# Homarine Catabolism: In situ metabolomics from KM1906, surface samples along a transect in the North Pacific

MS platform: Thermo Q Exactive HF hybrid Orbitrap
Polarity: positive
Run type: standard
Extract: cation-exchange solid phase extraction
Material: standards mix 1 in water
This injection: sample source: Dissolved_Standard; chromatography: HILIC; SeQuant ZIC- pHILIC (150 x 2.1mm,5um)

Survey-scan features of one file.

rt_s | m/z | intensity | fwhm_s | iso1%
507 | 216.042 | 5.9e4 | 28 | -
507 | 122.081 | 2.9e4 | 21 | -
507 | 164.136 | 2.6e4 | 66 | -
507 | 552.871 | 2.4e4 | 5 | -
507 | 416.374 | 2.1e4 | 5 | -
508 | 182.048 | 4.6e4 | 20 | -
508 | 227.256 | 3.1e4 | 24 | -
508 | 382.877 | 3.1e4 | 58 | -
508 | 108.081 | 1.9e4 | 7 | -
508 | 104.015 | 1.7e4 | 15 | -
509 | 223.013 | 5.7e4 | 17 | -
509 | 356.881 | 4.4e4 | 30 | -
509 | 340.349 | 2.6e4 | 12 | -
509 | 212.212 | 2.4e4 | 89 | -
509 | 142.004 | 1.8e4 | 14 | -
509 | 222.950 | 1.7e4 | 30 | -
510 | 212.033 | 5.7e4 | 30 | -
510 | 104.347 | 5.4e4 | 12 | -
510 | 234.918 | 5.2e4 | 32 | -
510 | 478.866 | 4.9e4 | 43 | -
510 | 216.095 | 4.6e4 | 49 | -
510 | 201.031 | 4.0e4 | 25 | -
510 | 110.072 | 3.7e4 | 17 | -
510 | 391.961 | 3.7e4 | 31 | -
510 | 77.039 | 3.3e4 | 17 | -
510 | 412.105 | 2.7e4 | 13 | -
510 | 109.077 | 2.5e4 | 51 | -
510 | 145.097 | 2.2e4 | 17 | -
510 | 154.059 | 1.9e4 | 9 | -
510 | 96.033 | 1.8e4 | 20 | -
511 | 162.929 | 2.6e4 | 16 | -
511 | 359.123 | 2.6e4 | 18 | -
511 | 457.115 | 2.1e4 | 11 | -
511 | 473.113 | 2.0e4 | 14 | -
511 | 413.052 | 1.8e4 | 8 | -
512 | 126.053 | 5.0e4 | 26 | -
512 | 166.975 | 2.9e4 | 23 | -
512 | 230.085 | 2.5e4 | 41 | -
512 | 288.014 | 2.4e4 | 23 | -
512 | 202.180 | 2.4e4 | 5 | -
512 | 193.134 | 2.1e4 | 12 | -
512 | 304.900 | 2.0e4 | 4 | -
512 | 145.986 | 1.9e4 | 43 | -
513 | 106.078 | 4.1e4 | 19 | -
513 | 376.034 | 1.9e4 | 14 | -
514 | 384.359 | 3.2e4 | 14 | -
514 | 402.884 | 2.4e4 | 7 | -
515 | 139.050 | 8.4e4 | 20 | -
515 | 216.095 | 3.7e4 | 15 | -
515 | 536.166 | 3.0e4 | 8 | -
515 | 226.108 | 2.6e4 | 31 | -
515 | 226.054 | 2.6e4 | 15 | -
515 | 156.150 | 2.6e4 | 13 | -
515 | 186.185 | 2.4e4 | 16 | -
515 | 198.185 | 1.9e4 | 12 | -
516 | 411.057 | 4.4e4 | 26 | -
516 | 199.054 | 2.4e4 | 40 | -
516 | 172.097 | 2.4e4 | 28 | -
516 | 91.051 | 1.9e4 | 16 | -
516 | 239.128 | 1.8e4 | 6 | -
517 | 237.052 | 2.4e4 | 21 | -
517 | 212.165 | 2.0e4 | 9 | -
517 | 84.057 | 1.9e4 | 14 | -
518 | 373.139 | 3.1e4 | 16 | -
518 | 324.217 | 2.1e4 | 5 | -
518 | 162.929 | 2.0e4 | 8 | -
518 | 285.200 | 1.7e4 | 4 | -
519 | 213.094 | 2.4e4 | 36 | -
520 | 202.043 | 6.4e4 | 20 | -
520 | 150.027 | 2.9e4 | 102 | -
520 | 158.118 | 2.4e4 | 10 | -
520 | 106.972 | 1.7e4 | 8 | -
521 | 106.053 | 2.7e4 | 5 | -
521 | 116.053 | 2.6e4 | 49 | -
521 | 420.333 | 2.5e4 | 9 | -
521 | 413.052 | 2.4e4 | 7 | -
521 | 160.023 | 2.2e4 | 20 | -
522 | 98.097 | 7.9e4 | 89 | -
522 | 196.064 | 4.7e4 | 15 | -
522 | 381.071 | 3.7e4 | 12 | -
522 | 148.112 | 2.9e4 | 26 | -
522 | 159.158 | 2.2e4 | 6 | -
522 | 108.081 | 2.0e4 | 5 | -
522 | 132.077 | 1.9e4 | 5 | -
522 | 342.108 | 1.8e4 | 11 | -
523 | 382.130 | 2.8e4 | 5 | -
523 | 134.064 | 2.3e4 | 8 | -
523 | 85.078 | 2.1e4 | 17 | -
524 | 402.049 | 3.1e4 | 18 | -
524 | 186.197 | 1.8e4 | 9 | -
525 | 368.067 | 6.6e4 | 16 | -
525 | 257.153 | 6.2e4 | 49 | -
525 | 219.048 | 3.9e4 | 29 | -
525 | 249.053 | 3.7e4 | 18 | -
525 | 227.258 | 3.2e4 | 38 | -
525 | 66.035 | 3.0e4 | 24 | -
525 | 140.107 | 2.9e4 | 48 | -
525 | 385.138 | 8.4e4 | 18 | -
525 | 303.129 | 4.6e4 | 14 | -
525 | 159.113 | 4.3e4 | 21 | -
525 | 438.120 | 3.8e4 | 11 | -
525 | 250.087 | 3.0e4 | 8 | -
525 | 281.148 | 2.8e4 | 6 | -
525 | 82.066 | 2.6e4 | 18 | -
525 | 288.014 | 2.5e4 | 31 | -
525 | 251.223 | 2.5e4 | 39 | -
525 | 75.094 | 2.3e4 | 53 | -
525 | 202.180 | 2.2e4 | 27 | -
525 | 357.099 | 2.0e4 | 5 | -
526 | 341.174 | 9.8e4 | 14 | -
526 | 250.051 | 9.1e4 | 26 | -
526 | 313.111 | 6.5e4 | 14 | -
526 | 183.161 | 2.6e4 | 62 | -
526 | 332.186 | 2.1e4 | 16 | -
526 | 291.113 | 1.7e4 | 9 | -
527 | 325.111 | 7.7e4 | 16 | -
527 | 454.191 | 2.8e4 | 7 | -
527 | 178.123 | 2.7e4 | 32 | -
527 | 130.473 | 2.6e4 | 11 | -
527 | 120.056 | 2.5e4 | 16 | -
527 | 126.066 | 2.2e4 | 13 | -
527 | 369.998 | 2.1e4 | 6 | -
527 | 288.290 | 1.9e4 | 24 | -
528 | 410.227 | 6.8e4 | 10 | -
528 | 432.209 | 3.7e4 | 12 | -
528 | 215.077 | 3.6e4 | 16 | -
528 | 138.066 | 3.1e4 | 39 | -
528 | 445.166 | 3.0e4 | 32 | -
528 | 340.348 | 2.8e4 | 5 | -
528 | 365.104 | 2.5e4 | 20 | -
528 | 140.143 | 2.4e4 | 7 | -
528 | 190.024 | 2.3e4 | 18 | -
528 | 451.990 | 2.3e4 | 14 | -
528 | 108.081 | 2.2e4 | 30 | -
528 | 196.081 | 2.2e4 | 5 | -
528 | 182.048 | 2.1e4 | 19 | -
528 | 106.053 | 1.8e4 | 10 | -
528 | 378.906 | 1.8e4 | 10 | -
528 | 123.959 | 1.7e4 | 7 | -
529 | 119.084 | 2.8e4 | 24 | -
529 | 80.949 | 2.1e4 | 19 | -
529 | 286.117 | 1.8e4 | 8 | -
530 | 208.064 | 1.1e5 | 18 | -
530 | 216.095 | 3.6e4 | 5 | -
531 | 127.073 | 9.4e4 | 121 | -
531 | 399.892 | 3.5e4 | 17 | -
531 | 142.004 | 1.9e4 | 16 | -
532 | 280.015 | 5.0e4 | 18 | -
532 | 129.702 | 3.4e4 | 16 | -
532 | 130.472 | 3.3e4 | 6 | -
532 | 116.053 | 2.7e4 | 8 | -
532 | 127.087 | 2.6e4 | 29 | -
533 | 198.124 | 4.3e4 | 24 | -
533 | 315.301 | 3.2e4 | 52 | -
533 | 420.332 | 2.8e4 | 27 | -
533 | 227.260 | 2.7e4 | 12 | -
534 | 84.057 | 1.9e4 | 22 | -
534 | 314.147 | 1.6e4 | 16 | -
535 | 198.185 | 2.7e4 | 16 | -
535 | 73.066 | 2.1e4 | 27 | -
535 | 340.349 | 2.0e4 | 15 | -
535 | 134.064 | 1.8e4 | 16 | -
535 | 218.139 | 2.7e4 | 26 | -
535 | 230.175 | 1.9e4 | 15 | -
536 | 130.134 | 1.8e4 | 15 | -
536 | 96.033 | 1.8e4 | 9 | -
536 | 318.028 | 1.7e4 | 7 | -
537 | 278.903 | 1.1e5 | 21 | -
537 | 300.885 | 3.7e4 | 23 | -
537 | 467.119 | 2.5e4 | 22 | -
537 | 113.060 | 1.8e4 | 7 | -
537 | 343.154 | 1.8e4 | 27 | -
537 | 145.986 | 1.7e4 | 6 | -
538 | 168.946 | 5.2e4 | 17 | -
538 | 230.916 | 2.7e4 | 12 | -
538 | 322.910 | 2.5e4 | 24 | -
538 | 452.882 | 2.3e4 | 14 | -
538 | 402.885 | 2.3e4 | 6 | -
538 | 129.103 | 1.9e4 | 6 | -
538 | 117.139 | 1.7e4 | 7 | -
538 | 536.166 | 1.6e4 | 16 | -
539 | 401.888 | 3.2e4 | 78 | -
539 | 113.071 | 2.6e4 | 36 | -
539 | 316.285 | 1.8e4 | 7 | -
539 | 158.118 | 1.8e4 | 16 | -
539 | 203.956 | 1.8e4 | 9 | -
540 | 202.922 | 2.3e4 | 17 | -
540 | 214.984 | 2.1e4 | 12 | -
540 | 116.396 | 2.0e4 | 5 | -
541 | 356.989 | 2.7e4 | 47 | -
541 | 265.999 | 2.4e4 | 10 | -
542 | 162.929 | 3.1e4 | 16 | -
542 | 226.053 | 2.4e4 | 27 | -
542 | 153.077 | 1.9e4 | 12 | -
543 | 200.027 | 6.8e4 | 16 | -
543 | 148.035 | 3.1e4 | 23 | -
543 | 279.903 | 2.0e4 | 8 | -
543 | 147.077 | 2.0e4 | 17 | -
543 | 216.159 | 1.8e4 | 5 | -
543 | 174.113 | 1.8e4 | 10 | -
543 | 193.134 | 1.7e4 | 10 | -
543 | 285.200 | 1.6e4 | 6 | -
544 | 112.062 | 6.1e4 | 18 | -
544 | 240.919 | 2.9e4 | 15 | -
544 | 138.055 | 2.8e4 | 12 | -
544 | 359.094 | 2.6e4 | 16 | -
544 | 154.059 | 1.8e4 | 7 | -
545 | 116.396 | 3.1e4 | 4 | -
545 | 176.140 | 2.6e4 | 21 | -
545 | 147.081 | 2.3e4 | 18 | -
545 | 140.143 | 2.2e4 | 13 | -
545 | 378.863 | 2.2e4 | 16 | -
545 | 388.033 | 2.1e4 | 9 | -
546 | 96.958 | 2.0e4 | 22 | -
546 | 115.747 | 3.1e4 | 20 | -
546 | 84.058 | 2.6e4 | 26 | -
546 | 186.185 | 2.6e4 | 13 | -
546 | 140.082 | 1.7e4 | 22 | -
547 | 383.057 | 3.4e4 | 17 | -
547 | 355.067 | 3.1e4 | 17 | -
547 | 196.081 | 2.0e4 | 15 | -
548 | 194.048 | 6.3e4 | 16 | -
548 | 329.153 | 4.2e4 | 9 | -
548 | 362.079 | 3.9e4 | 18 | -
548 | 98.061 | 3.3e4 | 21 | -
548 | 498.121 | 3.1e4 | 8 | -
548 | 68.050 | 3.0e4 | 24 | -
548 | 360.181 | 2.5e4 | 19 | -
548 | 96.033 | 2.3e4 | 6 | -
548 | 151.097 | 2.1e4 | 18 | -
548 | 332.186 | 2.0e4 | 6 | -
548 | 200.968 | 1.9e4 | 5 | -
549 | 340.097 | 7.7e4 | 20 | -
549 | 550.181 | 6.0e4 | 15 | -
549 | 454.157 | 6.0e4 | 11 | -
549 | 327.159 | 5.3e4 | 16 | -
549 | 506.218 | 3.2e4 | 15 | -
549 | 481.115 | 3.1e4 | 13 | -
549 | 132.077 | 2.7e4 | 21 | -
549 | 117.103 | 2.4e4 | 48 | -
549 | 128.107 | 2.2e4 | 18 | -
549 | 235.037 | 2.0e4 | 10 | -
550 | 373.107 | 9.6e4 | 18 | -
550 | 333.085 | 8.4e4 | 13 | 28
550 | 374.103 | 6.3e4 | 13 | -
550 | 572.163 | 3.9e4 | 11 | -
550 | 186.092 | 3.3e4 | 15 | -
550 | 396.085 | 3.2e4 | 15 | -
550 | 401.068 | 3.1e4 | 5 | -
550 | 245.107 | 3.1e4 | 14 | -
550 | 219.048 | 3.0e4 | 12 | -
550 | 284.295 | 2.8e4 | 6 | -
550 | 649.181 | 2.4e4 | 6 | -
550 | 166.975 | 2.3e4 | 23 | -
550 | 170.129 | 2.0e4 | 19 | -
550 | 107.061 | 1.9e4 | 10 | -
551 | 611.233 | 1.1e5 | 11 | -
551 | 138.053 | 6.7e4 | 16 | -
551 | 589.251 | 5.0e4 | 10 | -
551 | 424.105 | 4.8e4 | 15 | -
551 | 378.133 | 2.6e4 | 18 | -
551 | 469.115 | 2.2e4 | 12 | -
552 | 528.200 | 7.1e4 | 15 | -
552 | 476.139 | 4.6e4 | 14 | -
552 | 231.134 | 4.1e4 | 8 | -
552 | 213.094 | 2.7e4 | 35 | -
552 | 230.085 | 2.4e4 | 10 | -
552 | 124.031 | 1.8e4 | 8 | -
553 | 633.216 | 1.1e5 | 12 | 43
553 | 677.179 | 4.5e4 | 15 | -
553 | 210.197 | 4.1e4 | 96 | -
553 | 367.055 | 3.3e4 | 16 | -
553 | 116.137 | 2.7e4 | 16 | -
553 | 69.045 | 2.6e4 | 32 | -
553 | 140.021 | 1.9e4 | 8 | -
554 | 655.198 | 8.7e4 | 11 | 42
554 | 278.103 | 8.3e4 | 15 | -
554 | 395.089 | 7.6e4 | 16 | -
554 | 144.081 | 3.0e4 | 21 | -
554 | 248.164 | 2.3e4 | 5 | -
554 | 97.085 | 2.2e4 | 27 | -
554 | 111.081 | 1.9e4 | 10 | -
555 | 699.162 | 3.8e4 | 11 | -
555 | 612.236 | 3.7e4 | 9 | -
555 | 116.006 | 2.0e4 | 8 | -
555 | 377.049 | 2.0e4 | 6 | -
555 | 178.123 | 1.7e4 | 7 | -
556 | 106.053 | 2.3e4 | 17 | -
557 | 103.055 | 9.7e4 | 14 | -
557 | 417.071 | 5.0e4 | 13 | -
557 | 228.232 | 4.4e4 | 130 | -
557 | 369.135 | 2.9e4 | 7 | -
557 | 142.004 | 2.6e4 | 21 | -
557 | 73.085 | 2.3e4 | 29 | -
557 | 128.144 | 2.3e4 | 6 | -
557 | 130.134 | 2.2e4 | 10 | -
557 | 126.066 | 2.0e4 | 5 | -
557 | 232.097 | 4.0e4 | 14 | -
557 | 419.034 | 4.0e4 | 11 | -
559 | 527.209 | 4.0e4 | 10 | -
559 | 505.228 | 4.0e4 | 6 | -
559 | 236.113 | 3.5e4 | 64 | -
559 | 134.064 | 3.4e4 | 17 | -
559 | 149.060 | 3.1e4 | 81 | -
559 | 399.109 | 3.0e4 | 35 | -
560 | 483.246 | 4.1e4 | 7 | -
560 | 520.168 | 3.6e4 | 5 | -
560 | 549.192 | 3.3e4 | 5 | -
560 | 96.053 | 2.4e4 | 13 | -
561 | 204.064 | 5.9e4 | 20 | -
561 | 166.050 | 2.8e4 | 27 | -
561 | 138.907 | 2.4e4 | 15 | -
561 | 127.087 | 2.0e4 | 6 | -
562 | 166.058 | 1.1e5 | 18 | -
562 | 260.059 | 5.1e4 | 14 | -
562 | 256.166 | 2.9e4 | 43 | -
562 | 148.040 | 2.3e4 | 13 | -
563 | 284.004 | 8.7e4 | 15 | -
563 | 121.065 | 6.2e4 | 15 | -
563 | 223.108 | 4.0e4 | 16 | -
563 | 92.058 | 3.5e4 | 16 | -
563 | 227.256 | 3.1e4 | 15 | -
563 | 199.054 | 2.6e4 | 8 | -
563 | 82.066 | 2.5e4 | 20 | -
563 | 198.089 | 2.2e4 | 9 | -
563 | 100.040 | 1.9e4 | 15 | -
563 | 123.988 | 1.9e4 | 12 | -
564 | 82.946 | 8.6e4 | 24 | -
564 | 400.226 | 5.0e4 | 14 | -
564 | 429.102 | 3.7e4 | 12 | -
564 | 140.082 | 2.9e4 | 19 | -
564 | 341.963 | 2.7e4 | 12 | -
564 | 349.995 | 2.5e4 | 19 | -
564 | 242.019 | 2.5e4 | 11 | -
564 | 89.080 | 2.3e4 | 15 | -
564 | 484.163 | 2.1e4 | 16 | -
564 | 225.135 | 1.9e4 | 7 | -
564 | 158.118 | 1.7e4 | 16 | -
564 | 436.342 | 1.7e4 | 8 | -
565 | 267.101 | 9.1e4 | 16 | -
565 | 432.062 | 4.9e4 | 16 | -
565 | 437.133 | 4.1e4 | 16 | -
565 | 355.369 | 4.0e4 | 83 | -
565 | 234.186 | 3.5e4 | 67 | -
565 | 164.071 | 2.3e4 | 23 | -
565 | 315.301 | 2.3e4 | 24 | -
565 | 73.066 | 2.1e4 | 12 | -
565 | 120.066 | 1.9e4 | 8 | -
566 | 112.076 | 8.4e4 | 26 | -
566 | 166.084 | 8.0e4 | 12 | -
566 | 292.036 | 7.5e4 | 23 | -
566 | 127.095 | 7.2e4 | 18 | -
566 | 436.144 | 6.0e4 | 11 | -
566 | 443.186 | 4.9e4 | 13 | -
566 | 444.176 | 4.2e4 | 14 | -
566 | 107.050 | 4.1e4 | 15 | -
566 | 286.001 | 3.5e4 | 9 | -
566 | 422.194 | 3.4e4 | 19 | -
566 | 107.071 | 3.1e4 | 34 | -
566 | 138.055 | 2.9e4 | 10 | -
566 | 75.094 | 2.4e4 | 7 | -
566 | 105.034 | 2.1e4 | 15 | -
567 | 194.045 | 4.4e4 | 20 | -
567 | 249.061 | 3.8e4 | 15 | -
567 | 213.110 | 3.5e4 | 10 | -
567 | 172.097 | 2.7e4 | 10 | -
567 | 314.147 | 2.7e4 | 17 | -
567 | 439.105 | 2.6e4 | 16 | -
567 | 154.086 | 2.1e4 | 6 | -
567 | 184.086 | 4.7e4 | 10 | -
567 | 289.083 | 3.9e4 | 13 | -
567 | 408.145 | 2.3e4 | 7 | -
567 | 129.102 | 2.3e4 | 36 | -
568 | 247.177 | 3.6e4 | 16 | -
568 | 293.043 | 2.8e4 | 9 | -
568 | 100.040 | 2.3e4 | 14 | -
568 | 96.922 | 1.9e4 | 9 | -
569 | 421.204 | 4.8e4 | 11 | -
569 | 417.050 | 1.8e4 | 10 | -
570 | 294.033 | 3.8e4 | 22 | -
570 | 213.160 | 2.8e4 | 11 | -
570 | 188.449 | 2.6e4 | 18 | -
570 | 230.085 | 2.4e4 | 8 | -
571 | 291.046 | 8.0e4 | 12 | -
571 | 234.091 | 6.1e4 | 19 | -
571 | 147.113 | 4.6e4 | 18 | -
571 | 349.005 | 3.0e4 | 12 | -
571 | 198.113 | 2.0e4 | 10 | -
571 | 141.955 | 1.9e4 | 10 | -
571 | 357.099 | 1.9e4 | 9 | -
571 | 437.169 | 1.8e4 | 9 | -
571 | 116.127 | 1.7e4 | 8 | -
571 | 102.067 | 1.7e4 | 10 | -
572 | 252.120 | 2.2e4 | 6 | -
572 | 109.076 | 1.9e4 | 16 | -
573 | 268.097 | 4.5e4 | 15 | -
573 | 248.027 | 4.3e4 | 17 | -
573 | 148.039 | 3.2e4 | 5 | -
573 | 176.139 | 2.6e4 | 16 | -
573 | 267.063 | 2.5e4 | 7 | -
